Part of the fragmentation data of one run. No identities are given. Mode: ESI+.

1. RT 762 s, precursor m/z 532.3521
strong (>30%): 487.3639
medium (5-30%): 431.2642 486.7253 515.4428
weak (<5%): 375.1865 514.7939

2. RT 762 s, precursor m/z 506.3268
strong (>30%): 376.1742 377.1768 433.2401
medium (5-30%): 320.1114 321.1143 375.1726 432.2361 489.3010
weak (<5%): 103.0027 123.8693 128.9531 149.1086 164.9198 305.3308 323.8219 377.9910 422.1500 449.7719

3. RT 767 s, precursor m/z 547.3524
strong (>30%): 487.3681
medium (5-30%): 361.3074 362.2253 392.3242 448.4236 488.5533 489.3766 491.4417 525.1953 529.3622 530.4832 538.5319
weak (<5%): 177.1236 183.1006 265.1309 327.2956 353.1541 397.3020 435.3885 442.1302 449.3972 452.1344 462.1639 462.9439 471.2509 473.3772 511.1013 539.3527

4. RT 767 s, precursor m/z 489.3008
strong (>30%): 376.1742 377.1768 433.2399
medium (5-30%): 320.1120 321.1147 375.1709 432.2357
weak (<5%): 129.8417 164.9679 169.9035 186.9944 195.0362 280.9893 309.9158 319.1107

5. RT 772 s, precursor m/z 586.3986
strong (>30%): 487.3349 526.2957 568.4404 569.4252 586.4016
medium (5-30%): 195.0146 218.9889 287.2715 383.3815 386.4066 387.2828 393.4724 431.3881 454.4724 514.6036 525.5412 527.3444 528.2543 531.2472 541.6255 543.2935 544.8245 545.4277 551.3369 563.3454 570.6235 571.6820 575.5420

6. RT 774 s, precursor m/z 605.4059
strong (>30%): 547.4372
medium (5-30%): 265.2840 546.5436
weak (<5%): 247.2737 321.3259 504.3296 509.4145 529.3802 531.6520 545.3303 587.4034 588.4235

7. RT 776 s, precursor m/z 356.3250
strong (>30%): 234.1197 318.2396
medium (5-30%): 97.9318 122.1132 131.1075 149.0591 150.0630 159.8635 233.1161 247.8084 262.7763 267.3038 286.0073 290.0639 295.2110 310.1877 315.2674

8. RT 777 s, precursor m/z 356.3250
strong (>30%): 233.1141 234.1196 318.2848 338.3165
medium (5-30%): 103.0713 150.1150 235.0090 256.1685 282.2430 283.2482 284.3336 298.1230 300.1894 310.3155 313.2708 320.2910 321.3539 339.3925
weak (<5%): 134.8458 149.1757 151.0863 179.0651 251.2614 268.2148 271.0837 273.2638 314.2049 315.1656

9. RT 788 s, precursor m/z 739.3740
strong (>30%): 545.5048
medium (5-30%): 210.1147 442.9512 453.5229 455.2917 511.3763 531.4484 540.2160 554.4545 607.8208 621.5363 636.5481 641.5987 645.5607 666.6337 673.8746 679.2614 680.2690 681.6226 699.4386 707.6458 721.7419
weak (<5%): 252.2069 261.2744 451.5226 546.3754 551.5164 592.6313

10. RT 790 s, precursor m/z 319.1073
strong (>30%): 263.0462 319.1086

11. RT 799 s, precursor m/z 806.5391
strong (>30%): 320.2548 509.2767
medium (5-30%): 137.1520 198.1052 273.1904 531.2611 607.2491 607.5563 719.4578
weak (<5%): 92.8964

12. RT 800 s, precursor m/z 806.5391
strong (>30%): 320.2643 509.3439
medium (5-30%): 606.9246 607.6997 788.7512
weak (<5%): 318.2043 319.2919 321.0978 605.6783 621.6565 701.6839 719.6268 788.0910 789.6011

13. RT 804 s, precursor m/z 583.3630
strong (>30%): 468.4109 525.3926 565.3395 566.6141
medium (5-30%): 193.7913 221.9111 277.3216 321.3633 323.1600 338.9035 351.1666 381.4269 395.1302 432.6559 449.2400 453.1588 467.3344 482.3535 493.5263 495.4589 497.2674 498.4722 509.2886 523.3804 527.3351 543.4663 548.5087 575.0168

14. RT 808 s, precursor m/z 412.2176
strong (>30%): 355.1490 356.1570 412.2192
medium (5-30%): 313.1515
weak (<5%): 257.0892 298.0784 328.1633 369.2133

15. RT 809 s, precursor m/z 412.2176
strong (>30%): 355.1359 356.1649
medium (5-30%): 313.0910 369.2495
weak (<5%): 352.2691 357.1266 370.2431 394.3109 395.3228

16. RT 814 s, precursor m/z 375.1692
strong (>30%): 263.0461 319.1083 375.1710

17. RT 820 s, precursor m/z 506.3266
strong (>30%): 376.1739 377.1768 433.2391 489.3018
medium (5-30%): 375.1721 432.2361
weak (<5%): 105.0649 118.9676 128.9529 204.0821 321.1161 345.4084 402.9261 447.0866 488.3081

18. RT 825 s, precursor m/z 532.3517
strong (>30%): 375.1709 376.1743 432.2363 488.2989
medium (5-30%): 195.0023 431.2326
weak (<5%): 339.2885 487.3008

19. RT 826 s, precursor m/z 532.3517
strong (>30%): 488.3895
medium (5-30%): 431.3245 432.3232 487.4218
weak (<5%): 194.9937 376.3376 515.3396 516.5179

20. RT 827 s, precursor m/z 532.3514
strong (>30%): 375.1711 431.2332 487.2961
medium (5-30%): 532.3516
weak (<5%): 319.1084

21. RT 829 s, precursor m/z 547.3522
strong (>30%): 487.4081 529.4448 530.4294 538.6360
medium (5-30%): 362.3846 435.2272 449.3088 465.2964 475.5684 476.3725 486.7660 488.4529 503.7372 518.2857 524.9902 536.6877
weak (<5%): 241.1707 311.3000 392.3891 417.3611 464.4845 484.4742 489.3970 500.5607 505.3564 517.2438 521.4383 531.3336

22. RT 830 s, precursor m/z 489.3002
strong (>30%): 376.1741 377.1765 433.2390
medium (5-30%): 320.1114 321.1153 375.1701 432.2356
weak (<5%): 133.0859 319.1092 333.9377 335.2542 377.2501 451.7349

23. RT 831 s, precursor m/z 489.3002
strong (>30%): 432.3147 433.2867
medium (5-30%): 376.2215 377.2123
weak (<5%): 375.2383 431.2153 434.0858 472.3240

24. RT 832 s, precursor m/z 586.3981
strong (>30%): 194.9279 387.3282 487.3488 526.3018 568.3658 569.2155
medium (5-30%): 200.2479 318.2623 320.2369 392.4192 431.1971 467.3476 474.4003 500.1912 502.2456 504.2704 505.3022 512.4156 527.3725 528.5017 544.4029 545.3260 551.5281 570.4558 571.4807
weak (<5%): 308.9738 501.1828 509.5107

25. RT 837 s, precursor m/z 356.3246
strong (>30%): 338.3466
medium (5-30%): 102.9690 176.1202 195.0566 233.2409 234.2213 255.1804 256.1124 282.2105 284.2107 299.1834 300.2244 310.2955 313.2070 314.2821 318.3537 320.3184 339.3331
weak (<5%): 155.0264 205.0123 244.1682 264.2057 265.0359 267.9760 272.0103 283.2192 301.1628 311.2831

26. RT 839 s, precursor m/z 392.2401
strong (>30%): 306.1797 307.1834 308.1856 392.2446
medium (5-30%): 223.1253 374.2418
weak (<5%): 210.0586 228.1015 241.1824 258.9820 273.7854 380.9431

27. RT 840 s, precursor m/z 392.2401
strong (>30%): 307.2330 308.2227 374.3008
medium (5-30%): 289.2174 290.2008 306.2523 309.1888 363.3004
weak (<5%): 223.1207 224.1144 364.2983 373.2978

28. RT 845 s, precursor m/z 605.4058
strong (>30%): 547.3676
medium (5-30%): 265.1734 546.4562
weak (<5%): 135.0524 247.2528 267.2437 321.3379 487.2626 509.3285 531.4101 545.5882 587.3340 588.2889

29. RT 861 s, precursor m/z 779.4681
strong (>30%): 581.7341 695.4605 737.5505 745.7968 762.8855 763.7104
medium (5-30%): 349.8587 390.4699 392.8581 437.3108 454.3752 497.2099 591.9069 595.9444 609.8068 610.5485 639.9921 676.3738 681.5264 692.5206 702.3575 718.5923 720.6221 721.8262 723.0563 736.6729 749.3243 750.5814

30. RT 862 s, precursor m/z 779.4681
strong (>30%): 580.6991 594.7820 677.8303 681.6911 695.3745 720.5457 737.0441 761.3505 762.4621 765.4374
medium (5-30%): 323.3010 403.4435 466.0258 496.3943 503.5051 509.4532 533.6927 579.7293 593.6360 659.4890 692.6365 703.2462 705.4030 721.4688 744.8975 747.6472 752.4872 770.7103

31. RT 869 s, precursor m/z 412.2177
strong (>30%): 355.1490 356.1569 412.2192
medium (5-30%): 313.1514
weak (<5%): 257.0888 298.0787 328.1621 369.2140

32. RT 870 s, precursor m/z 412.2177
strong (>30%): 355.1761 356.1739
medium (5-30%): 313.1599 369.3012
weak (<5%): 328.1931 357.0713 394.3355

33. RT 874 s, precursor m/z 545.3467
strong (>30%): 460.9642 483.9369 485.4042 487.1790 501.2986 510.4826 527.2779 528.3547
medium (5-30%): 172.9633 282.0208 300.0327 343.2108 344.1960 363.1231 369.2681 402.2104 433.3989 457.3238 471.5429 482.2059 488.2377 498.0038 502.3960 503.4604 514.0571 529.2923 532.9576 535.8262

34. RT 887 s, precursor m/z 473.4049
strong (>30%): 417.2695 431.3670 455.3033 456.3354
medium (5-30%): 237.1540 248.1217 335.2341 354.8625 361.3427 374.2419 381.3726 386.3651 388.2058 389.1082 392.2957 395.4795 400.0437 409.1454 410.1978 413.3231 414.2670 415.3667 416.2570 427.3159 428.6739 429.4291 430.3291 437.4235

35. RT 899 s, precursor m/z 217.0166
strong (>30%): 149.0903 155.0893 157.0496 173.0957 175.1096 176.0771 199.0475
medium (5-30%): 95.0270 110.9932 114.1486 121.0919 129.0590 135.0649 147.1286 158.0641 159.0683 171.0953 188.1345 189.1759 199.9576
weak (<5%): 83.0605 107.0149 119.0974 125.1276 139.0213 145.1462 161.1816 194.0138

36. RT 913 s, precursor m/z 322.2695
strong (>30%): 321.2610 322.2697
medium (5-30%): 321.2319
weak (<5%): 321.1971 322.1724 322.1905 322.3299 322.3464 322.3646 322.3817 322.3992

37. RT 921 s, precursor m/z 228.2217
strong (>30%): 193.1254 211.1632
medium (5-30%): 191.1218 192.1125 210.1396
weak (<5%): 81.0359 95.1117 96.0703 97.0921 109.0797 110.1495 111.0858 114.1050 115.0483 128.0535 129.0724 130.0553 136.1199 137.0491 143.1488 144.0989 158.1244 171.1050

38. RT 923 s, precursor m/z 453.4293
strong (>30%): 92.0596 98.9693 104.9920 116.1035 127.8872 128.9527 167.0613 192.9006 195.0985 197.8948 219.0367 243.0219 244.1600 253.1498 259.0658 274.1122 312.2592 332.4082 379.2825 393.2955 405.0525

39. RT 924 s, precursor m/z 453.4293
strong (>30%): 227.2710 435.3744
medium (5-30%): 193.2176 219.1609 226.2441 259.0812 321.2889 322.2430 325.3865 335.3824 365.3768 369.3211 372.2398 379.3687 391.4010 393.3593 394.1743 395.2310 397.2932 407.4362 410.2273 417.4391 418.4677 421.4318 436.4730
weak (<5%): 411.1501 416.2761 437.3847

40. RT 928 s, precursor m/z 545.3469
strong (>30%): 183.9786 526.4447 527.3957
medium (5-30%): 185.1044 485.1746 487.3271
weak (<5%): 124.9270 251.2000 279.2055 309.2572 335.0791 357.1274 369.2987 381.0181 397.3555 451.0281 455.3250 460.3888 461.4107 463.4148 471.3676 486.2117 501.3188 510.4694 523.1772 525.5816 528.4500 536.9118

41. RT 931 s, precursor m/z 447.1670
strong (>30%): 161.0358 335.0435 391.1060
medium (5-30%): 179.0463 241.0617 259.0123 447.1685
weak (<5%): 147.0207 147.1168 149.0363 175.0150 231.0785 239.0459

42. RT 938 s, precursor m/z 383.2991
strong (>30%): 261.1244 323.2420 325.2653 327.1551 365.2212
medium (5-30%): 149.0795 163.0621 183.0459 191.0460 195.0501 217.1407 219.2071 243.0866 245.1207 251.2367 253.1710 271.2092 293.2400 294.2018 309.1854 355.4273 366.4117
weak (<5%): 167.1011 247.2844 257.1962 265.2602 296.2124 347.3838

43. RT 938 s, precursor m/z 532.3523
strong (>30%): 375.1708 431.2328 487.2954
medium (5-30%): 532.3513
weak (<5%): 319.1092

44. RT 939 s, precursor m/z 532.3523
strong (>30%): 487.3055
medium (5-30%): 431.2587
weak (<5%): 375.1912 514.4014 515.3607

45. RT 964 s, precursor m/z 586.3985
strong (>30%): 487.3391 526.2835
medium (5-30%): 431.3271 488.1031 525.2532 527.3525 530.3832 544.3618 545.2832 563.4066 568.3818 569.5358
weak (<5%): 289.3448 375.2916 387.3523 457.3718 470.3792 512.2510 528.5343 529.3748 531.1886 539.7161 546.2968 550.4507 551.6451 553.4208 554.4106 571.5782

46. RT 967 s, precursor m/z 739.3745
strong (>30%): 253.1043 488.3687 545.4503 721.6005
medium (5-30%): 251.2411 432.3378 487.4214 490.3445 508.8934 526.4589 531.2851 543.3820 547.7607 598.7167 641.5186 652.4988 654.5711 665.1774 679.2994 684.3790 696.1968 712.4250 718.3630 722.4431
weak (<5%): 431.3386 609.4352 657.0460 683.3189

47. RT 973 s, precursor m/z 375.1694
strong (>30%): 263.0461 319.1084 375.1711

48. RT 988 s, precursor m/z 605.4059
strong (>30%): 265.2099 547.3571
medium (5-30%): 247.1758 267.2600 321.3381 493.4143 509.2976 519.6241 520.4610 531.6753 545.4398 546.4514 587.5114 588.5517
weak (<5%): 149.0473 151.1305 153.1504 249.2661 306.8038 341.3655 373.0658 435.4403 461.3404 503.3715 517.8930 533.3452 549.5834 561.0367

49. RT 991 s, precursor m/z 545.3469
strong (>30%): 184.0499 485.3036 527.4793
medium (5-30%): 167.9501 485.9292 526.4374 528.5421
weak (<5%): 185.0955 343.2293 361.1704 429.4037 431.4821 433.3239 439.4627 458.7213 459.5427 461.2559 463.1273 469.3848 486.8647 487.5390 489.3510 499.4541 500.5701 501.5192 503.4401 509.5594 537.5188

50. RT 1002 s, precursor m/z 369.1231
strong (>30%): 291.3279 297.2727 327.2947 351.4081
medium (5-30%): 139.9930 279.2610 281.2672 285.0999 287.0815 295.2919 311.1991 313.3255 315.3188 323.3579 333.3314 350.6687 352.3806
weak (<5%): 149.1853 195.1379 203.2520 209.1834 217.2665 235.1726 243.2911 247.0100 328.3159 337.3848 341.2984

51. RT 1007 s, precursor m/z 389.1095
strong (>30%): 109.1005 123.0421 123.1188 128.9535 221.0814 229.1341 269.2458 285.9448 333.0997 371.2939

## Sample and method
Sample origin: Homo sapiens
Mass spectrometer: LTQ Orbitrap Velos
Time: 7 hours
Treatment: MERS-CoV delta16 mutant infection
Method: lipidomics, positive mode
Material: Calu-3 2B4 cells
Title: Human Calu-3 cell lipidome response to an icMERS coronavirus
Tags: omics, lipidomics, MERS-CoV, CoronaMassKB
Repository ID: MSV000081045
